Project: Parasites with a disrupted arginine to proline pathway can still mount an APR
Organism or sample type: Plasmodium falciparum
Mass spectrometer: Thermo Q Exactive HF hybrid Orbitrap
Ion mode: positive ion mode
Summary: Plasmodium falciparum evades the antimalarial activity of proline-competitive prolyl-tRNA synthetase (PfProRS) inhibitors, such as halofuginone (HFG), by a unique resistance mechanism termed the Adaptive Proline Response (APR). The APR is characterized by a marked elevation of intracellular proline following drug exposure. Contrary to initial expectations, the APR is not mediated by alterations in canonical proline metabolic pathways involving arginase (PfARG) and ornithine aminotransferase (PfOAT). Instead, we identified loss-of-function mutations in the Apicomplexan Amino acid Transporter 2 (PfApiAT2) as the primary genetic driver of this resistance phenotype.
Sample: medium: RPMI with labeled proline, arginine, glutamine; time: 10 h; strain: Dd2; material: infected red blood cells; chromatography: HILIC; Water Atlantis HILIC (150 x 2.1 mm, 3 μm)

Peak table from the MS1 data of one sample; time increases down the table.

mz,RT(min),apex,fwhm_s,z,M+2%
278.922,7.66,1.0e6,9,-,-
100.075,7.67,2.4e6,2,-,-
124.938,7.67,2.0e6,2,-,-
91.054,7.67,2.0e6,3,1,-
510.832,7.67,1.9e6,7,-,-
646.807,7.67,6.3e5,7,-,-
328.852,7.67,4.4e5,5,-,-
288.859,7.67,4.2e5,7,-,-
130.086,7.67,4.0e5,3,-,-
442.845,7.67,3.2e6,7,-,-
244.130,7.67,3.2e6,4,1,-
494.816,7.67,8.3e5,6,-,-
124.087,7.67,8.0e5,14,-,-
312.117,7.67,4.9e5,3,1,-
652.773,7.67,4.6e5,5,-,-
223.146,7.67,4.4e5,3,1,-
306.870,7.68,3.7e6,7,-,-
196.169,7.68,2.4e6,6,-,-
426.829,7.68,1.9e6,6,-,-
448.811,7.68,7.6e5,5,-,-
158.027,7.68,1.2e6,4,-,-
516.798,7.68,1.0e6,5,-,-
308.221,7.68,1.0e6,20,1,-
584.785,7.68,7.9e5,6,-,-
524.806,7.68,7.7e5,5,-,-
546.788,7.68,5.6e5,6,-,-
568.769,7.68,5.1e5,4,-,-
183.974,7.68,4.1e5,7,-,-
74.096,7.69,2.7e6,4,-,-
502.824,7.69,1.1e6,4,-,-
222.888,7.69,6.2e5,1,-,-
616.357,7.69,4.4e5,5,1,-
144.952,7.69,3.9e5,7,-,-
240.924,7.69,5.3e5,6,-,-
142.951,7.69,4.0e5,5,-,-
404.847,7.70,2.7e6,6,-,-
124.938,7.70,2.0e6,2,-,-
194.115,7.70,1.1e6,7,-,-
244.896,7.70,9.0e5,6,-,-
330.893,7.70,5.6e5,7,-,-
684.344,7.70,4.8e5,4,1,-
301.074,7.70,4.7e5,7,1,-
144.982,7.70,7.0e5,19,-,-
420.863,7.70,4.3e5,7,-,-
141.000,7.72,5.6e5,5,-,-
100.075,7.72,2.5e6,3,-,-
164.932,7.72,6.3e5,1,-,-
199.188,7.72,4.9e5,11,-,-
104.070,7.73,8.3e5,1,-,-
140.068,7.73,4.0e5,7,-,-
152.048,7.74,1.4e6,1,-,-
130.159,7.74,5.8e5,19,-,-
74.096,7.75,3.0e6,8,-,-
284.009,7.75,6.4e5,2,1,-
87.044,7.75,6.0e5,1,-,-
260.125,7.75,5.5e5,3,1,-
288.022,7.75,1.0e6,3,-,-
148.034,7.75,8.0e5,3,-,-
544.337,7.75,5.4e5,3,1,-
106.086,7.75,5.1e5,7,-,-
152.048,7.76,1.4e6,2,-,-
86.060,7.76,5.4e5,2,-,-
104.070,7.76,2.0e6,3,1,3
104.107,7.76,3.8e5,2,-,-
612.323,7.77,4.3e5,3,1,-
252.159,7.77,3.3e6,4,1,-
196.169,7.77,2.6e6,5,-,-
90.073,7.77,1.2e6,3,-,-
87.044,7.77,7.1e5,3,-,-
102.128,7.77,5.3e5,8,-,-
198.185,7.78,3.7e6,3,-,-
100.075,7.78,2.4e6,2,-,-
180.904,7.78,2.4e6,1,-,-
187.225,7.78,1.0e6,1,-,-
158.027,7.79,1.8e6,11,-,-
118.065,7.79,5.6e5,20,-,-
182.985,7.79,3.9e5,1,-,-
216.922,7.80,1.2e6,1,-,-
124.087,7.80,7.1e5,7,-,-
141.958,7.80,6.1e5,2,-,-
182.902,7.80,5.0e5,1,-,-
232.896,7.80,3.7e5,1,-,-
190.912,7.80,7.2e5,1,-,-
452.853,7.80,5.2e5,4,-,-
322.844,7.80,4.8e5,5,-,-
156.042,7.80,3.9e5,8,-,-
158.922,7.81,3.0e6,2,-,-
248.891,7.81,2.9e6,2,-,-
196.878,7.81,2.4e6,1,-,-
106.950,7.81,2.3e6,2,-,-
316.878,7.81,1.9e6,7,1,7
197.041,7.81,1.8e6,3,-,-
378.899,7.81,1.6e6,7,1,-
338.860,7.81,1.3e6,4,-,-
446.887,7.81,1.2e6,7,1,8
270.873,7.81,1.1e6,7,-,-
300.862,7.81,1.1e6,8,-,-
278.880,7.81,9.4e5,8,-,-
219.023,7.81,9.2e5,3,-,-
287.010,7.81,6.4e5,3,-,-
384.865,7.81,5.9e5,5,-,-
390.831,7.81,5.4e5,4,-,-
514.875,7.81,5.3e5,4,1,-
458.819,7.81,4.4e5,3,-,-
368.849,7.81,3.8e5,4,-,-
88.058,7.81,3.9e5,3,-,-
124.923,7.82,1.1e6,2,-,-
135.067,7.82,8.9e5,3,-,-
182.902,7.82,6.0e5,7,-,-
192.024,7.82,4.1e5,4,-,-
158.922,7.83,3.5e6,1,-,-
274.873,7.83,2.2e6,1,-,-
148.060,7.83,1.1e6,4,1,-
302.984,7.83,6.0e5,3,-,-
468.827,7.83,4.3e5,6,-,-
198.185,7.83,3.3e6,1,-,-
106.950,7.83,2.4e6,3,-,-
174.938,7.83,2.0e6,4,1,8
310.912,7.83,1.2e6,7,-,-
213.015,7.83,1.0e6,3,-,-
234.997,7.83,8.1e5,3,-,-
354.834,7.83,6.9e5,6,-,-
141.958,7.83,6.4e5,2,-,-
182.985,7.83,6.0e5,1,-,-
202.886,7.83,3.8e5,7,-,-
250.970,7.83,3.7e5,3,-,-
406.805,7.84,3.8e5,6,-,-
190.912,7.84,2.5e6,4,1,15
264.865,7.84,1.6e6,5,-,-
162.112,7.84,1.4e6,3,1,-
326.886,7.84,1.2e6,5,1,15
530.849,7.84,4.3e5,6,1,20
416.813,7.84,3.9e5,4,-,-
394.873,7.84,1.5e6,5,1,14
332.852,7.84,1.3e6,6,-,-
462.861,7.84,1.1e6,5,1,14
206.886,7.84,8.2e5,4,-,-
198.876,7.84,7.7e5,5,-,-
478.835,7.84,7.2e5,4,1,24
252.045,7.84,6.9e5,7,1,7
348.826,7.84,6.2e5,4,-,-
400.839,7.84,6.1e5,5,-,-
316.836,7.84,5.5e5,5,-,-
286.847,7.84,5.3e5,5,-,-
546.823,7.84,3.8e5,3,-,-
290.847,7.84,3.8e5,3,-,-
274.873,7.85,3.0e6,3,1,21
174.896,7.85,1.6e6,1,-,-
212.852,7.85,1.4e6,2,-,-
410.847,7.85,8.3e5,4,1,25
342.860,7.85,6.3e5,3,-,-
280.839,7.85,5.1e5,3,-,-
294.854,7.85,3.9e5,6,-,-
198.185,7.86,3.4e6,3,-,-
174.896,7.86,1.6e6,3,-,-
216.085,7.87,1.0e6,21,-,-
100.075,7.87,2.5e6,6,-,-
106.950,7.87,1.9e6,3,-,-
548.311,7.89,3.7e6,4,1,7
616.297,7.89,4.6e5,4,1,-
74.096,7.89,2.6e6,2,1,-
532.337,7.89,1.5e6,4,1,5
150.112,7.91,4.1e5,4,-,-
158.027,7.91,1.6e6,2,-,-
255.097,7.91,9.6e5,2,-,-
196.170,7.91,2.5e6,2,-,-
123.055,7.91,6.9e5,2,1,-
118.065,7.91,5.5e5,2,-,-
198.185,7.92,3.6e6,2,-,-
158.964,7.92,2.1e6,2,-,-
106.950,7.92,1.2e6,2,-,-
130.159,7.92,5.7e5,3,-,-
164.128,7.92,5.2e5,4,-,-
156.042,7.92,3.9e5,8,-,-
172.094,7.92,3.8e5,2,-,-
74.096,7.92,3.0e6,4,-,-
100.075,7.93,2.6e6,3,-,-
248.891,7.94,1.1e6,3,-,-
123.055,7.94,4.8e5,2,-,-
141.958,7.94,4.8e5,2,-,-
196.169,7.94,2.8e6,3,-,-
122.925,7.95,1.7e6,1,-,-
141.000,7.95,6.4e5,6,-,-
122.925,7.96,1.2e6,5,-,-
158.027,7.96,1.9e6,8,-,-
216.085,7.96,1.0e6,11,-,-
100.075,7.97,2.7e6,1,-,-
118.065,7.97,5.8e5,3,-,-
196.169,7.98,2.9e6,2,-,-
182.985,7.98,5.9e5,1,1,-
141.958,7.98,6.6e5,1,-,-
164.920,7.99,4.5e5,3,-,-
210.089,7.99,4.4e5,13,-,-
74.096,7.99,2.9e6,2,-,-
118.065,8.00,5.5e5,2,-,-
130.159,8.00,5.9e5,4,-,-
219.198,8.00,4.3e5,7,2,-
370.051,8.01,6.0e5,6,-,-
100.075,8.01,2.8e6,3,-,-
100.076,8.02,2.7e6,2,-,-
348.069,8.03,1.5e6,6,1,-
100.075,8.03,2.9e6,2,-,-
187.225,8.03,1.2e6,11,-,-
210.089,8.03,4.5e5,3,1,-
102.128,8.04,5.4e5,19,1,-
288.289,8.04,4.7e5,116,-,-
74.096,8.05,3.0e6,1,-,-
130.159,8.05,5.6e5,2,1,-
90.091,8.06,5.2e5,4,-,-
199.189,8.06,5.0e5,2,-,-
74.096,8.06,2.5e6,3,-,-
148.097,8.06,2.2e6,2,1,-
120.102,8.06,6.7e5,2,-,-
141.000,8.06,6.5e5,3,-,-
141.958,8.07,9.5e5,2,-,-
196.169,8.07,3.0e6,7,-,-
301.041,8.08,7.8e5,3,1,-
419.044,8.10,6.9e5,6,-,-
132.065,8.10,6.4e5,4,-,-
351.056,8.10,2.6e6,6,-,-
559.123,8.10,2.2e6,5,-,-
302.114,8.10,8.4e5,5,-,-
403.028,8.10,8.4e5,6,-,-
575.097,8.10,7.3e5,6,1,-
544.153,8.10,5.8e5,4,-,-
293.024,8.10,5.2e5,4,-,-
262.084,8.11,9.2e5,4,-,-
367.030,8.11,4.9e5,6,-,-
99.091,8.11,4.0e5,2,-,-
543.150,8.12,2.9e6,5,-,-
240.103,8.12,2.2e6,5,-,-
262.087,8.12,9.9e5,4,-,-
515.160,8.12,3.7e6,4,1,14
737.284,8.12,3.5e6,3,1,13
240.105,8.12,2.9e6,4,-,-
759.265,8.12,1.8e6,4,1,16
537.142,8.12,1.7e6,4,1,17
781.247,8.12,1.1e6,3,1,-
560.127,8.13,4.6e5,5,-,-
142.948,8.13,1.6e6,2,-,-
284.163,8.13,1.2e6,6,-,-
215.093,8.13,9.8e5,2,-,-
194.154,8.14,4.0e5,34,-,-
239.099,8.14,2.3e6,4,-,-
261.079,8.14,1.2e6,5,-,-
133.061,8.14,8.8e5,5,-,-
131.118,8.14,6.4e5,6,-,-
141.958,8.15,1.4e6,7,-,-
239.119,8.15,5.1e5,4,-,-
239.094,8.15,4.0e5,2,-,-
100.075,8.15,3.2e6,3,-,-
196.169,8.16,3.3e6,3,1,-
182.985,8.16,1.4e6,8,-,-
74.096,8.16,2.3e6,4,-,-
90.977,8.16,1.7e6,5,-,-
301.041,8.16,8.4e5,5,-,-
194.115,8.16,6.0e5,26,-,-
158.027,8.17,2.3e6,3,-,-
216.085,8.17,1.4e6,22,-,-
124.087,8.17,1.1e6,17,-,-
141.000,8.17,9.3e5,7,-,-
118.065,8.17,7.1e5,7,-,-
279.059,8.17,6.2e5,1,-,-
130.159,8.19,5.6e5,8,-,-
196.170,8.20,3.3e6,6,-,-
74.096,8.21,2.8e6,4,-,-
187.225,8.21,1.2e6,6,-,-
100.075,8.21,3.0e6,3,-,-
141.958,8.22,1.0e6,1,-,-
208.133,8.22,4.7e5,1,-,-
182.985,8.22,1.1e6,2,-,-
130.159,8.23,6.5e5,4,-,-
163.133,8.23,4.9e5,39,-,-
146.980,8.23,3.9e5,8,-,-
144.982,8.24,7.8e5,7,-,-
172.133,8.24,4.2e5,20,-,-
118.065,8.24,6.2e5,4,-,-
294.206,8.25,6.7e5,26,-,-
147.076,8.25,3.9e5,4,1,-
152.093,8.25,1.4e6,3,-,-
220.133,8.25,5.5e5,3,1,-
174.075,8.25,4.2e5,2,-,-
135.067,8.26,7.3e5,4,-,-
158.027,8.26,2.4e6,4,-,-
230.115,8.27,7.7e5,4,1,-
117.068,8.27,5.4e5,1,-,-
164.930,8.27,1.3e6,2,-,-
125.090,8.28,5.4e5,5,-,-
90.977,8.29,9.6e5,2,-,-
100.076,8.29,2.8e6,2,-,-
214.093,8.29,4.0e5,1,-,-
141.000,8.31,8.0e5,4,-,-
203.139,8.31,5.7e5,2,1,-
117.068,8.31,2.2e6,4,-,-
187.225,8.31,1.3e6,3,-,-
90.977,8.31,9.3e5,6,-,-
163.133,8.31,4.4e5,2,-,-
130.159,8.32,5.7e5,3,-,-
249.173,8.32,5.2e5,11,-,-
208.133,8.33,7.5e5,6,-,-
192.123,8.33,1.6e6,4,-,-
100.075,8.33,3.0e6,1,-,-
248.164,8.34,1.4e6,12,1,2
196.169,8.34,3.3e6,12,-,-
130.159,8.34,6.4e5,1,-,-
132.102,8.34,3.8e5,4,1,-
194.154,8.35,3.7e5,11,-,-
142.948,8.35,1.6e6,7,-,-
102.128,8.35,6.0e5,10,-,-
118.086,8.36,6.1e5,6,-,-
359.112,8.36,3.7e5,4,-,-
100.075,8.36,3.1e6,1,-,-
158.027,8.36,1.9e6,3,-,-
118.065,8.36,7.0e5,4,-,-
141.958,8.36,5.8e5,2,-,-
182.985,8.36,4.5e5,1,-,-
206.140,8.36,4.1e5,8,-,-
187.108,8.37,4.7e5,1,-,-
199.188,8.37,6.3e5,7,1,-
100.075,8.38,3.1e6,2,-,-
144.982,8.38,8.7e5,6,-,-
187.108,8.38,6.3e5,1,-,-
146.980,8.39,3.9e5,8,-,-
158.027,8.39,1.9e6,1,-,-
130.159,8.40,7.0e5,6,-,-
118.086,8.40,5.7e5,3,-,-
144.982,8.40,7.2e5,1,-,-
90.977,8.41,6.4e5,1,-,-
100.076,8.42,3.0e6,3,-,-
190.107,8.42,9.6e5,3,1,-
74.096,8.43,2.5e6,1,-,-
184.985,8.44,7.1e5,5,-,-
118.065,8.44,6.6e5,6,-,-
146.980,8.44,4.0e5,7,-,-
74.096,8.45,2.4e6,2,-,-
144.982,8.45,9.1e5,6,-,-
90.977,8.45,6.1e5,2,-,-
164.930,8.45,7.4e5,1,-,-
141.000,8.46,6.6e5,4,-,-
199.189,8.46,5.2e5,1,-,-
142.948,8.46,1.2e6,2,-,-
158.027,8.47,1.8e6,2,-,-
141.000,8.48,6.4e5,2,-,-
144.982,8.48,8.9e5,4,-,-
132.077,8.48,2.3e6,1,-,-
199.157,8.48,2.1e6,2,2,-
90.977,8.49,5.9e5,3,-,-
102.128,8.49,5.8e5,6,-,-
163.133,8.49,4.1e5,10,-,-
74.096,8.49,2.5e6,2,-,-
164.930,8.49,6.8e5,11,-,-
158.027,8.50,2.0e6,1,-,-
239.106,8.50,2.8e6,4,-,-
160.133,8.50,6.6e5,1,-,-
218.138,8.51,4.8e5,4,1,-
130.159,8.51,6.3e5,2,-,-
105.110,8.52,2.4e6,1,-,-
184.985,8.52,1.2e6,5,-,-
133.080,8.52,4.5e5,2,1,-
139.988,8.52,4.2e5,7,-,-
158.027,8.52,2.0e6,3,-,-
141.000,8.52,7.5e5,3,-,-
154.059,8.52,6.8e5,4,1,-
170.032,8.52,5.0e5,3,-,-
136.048,8.52,3.8e5,2,1,-
105.110,8.53,1.4e6,2,-,-
90.977,8.53,5.4e5,2,-,-
100.075,8.54,3.2e6,5,-,-
160.133,8.55,2.7e6,4,1,-
74.096,8.55,2.5e6,2,-,-
124.087,8.55,1.8e6,2,-,-
90.976,8.55,4.9e5,2,-,-
118.086,8.55,6.9e5,10,-,-
142.948,8.56,8.8e5,6,-,-
253.121,8.56,4.5e5,4,1,6
146.980,8.57,3.9e5,4,-,-
105.110,8.57,4.8e5,3,-,-
158.027,8.58,1.9e6,5,-,-
216.085,8.58,1.1e6,16,-,-
141.000,8.58,6.8e5,2,-,-
118.065,8.58,6.6e5,13,-,-
139.988,8.59,3.9e5,3,-,-
187.225,8.59,1.3e6,25,-,-
199.189,8.60,5.9e5,1,-,-
139.988,8.60,4.5e5,1,-,-
146.980,8.60,4.5e5,3,-,-
160.097,8.60,4.2e5,2,-,-
141.000,8.60,6.8e5,2,-,-
74.096,8.61,2.3e6,1,-,-
100.075,8.62,2.9e6,2,-,-
118.086,8.62,7.1e5,3,-,-
160.097,8.62,4.7e5,3,1,-
130.159,8.62,6.8e5,10,-,-
102.128,8.62,5.6e5,6,-,-
139.988,8.62,4.7e5,2,1,-
125.986,8.62,4.4e5,10,1,-
140.996,8.62,4.2e5,7,-,-
144.982,8.63,9.0e5,6,-,-
104.107,8.64,3.5e6,5,-,-
100.075,8.64,3.0e6,2,1,-
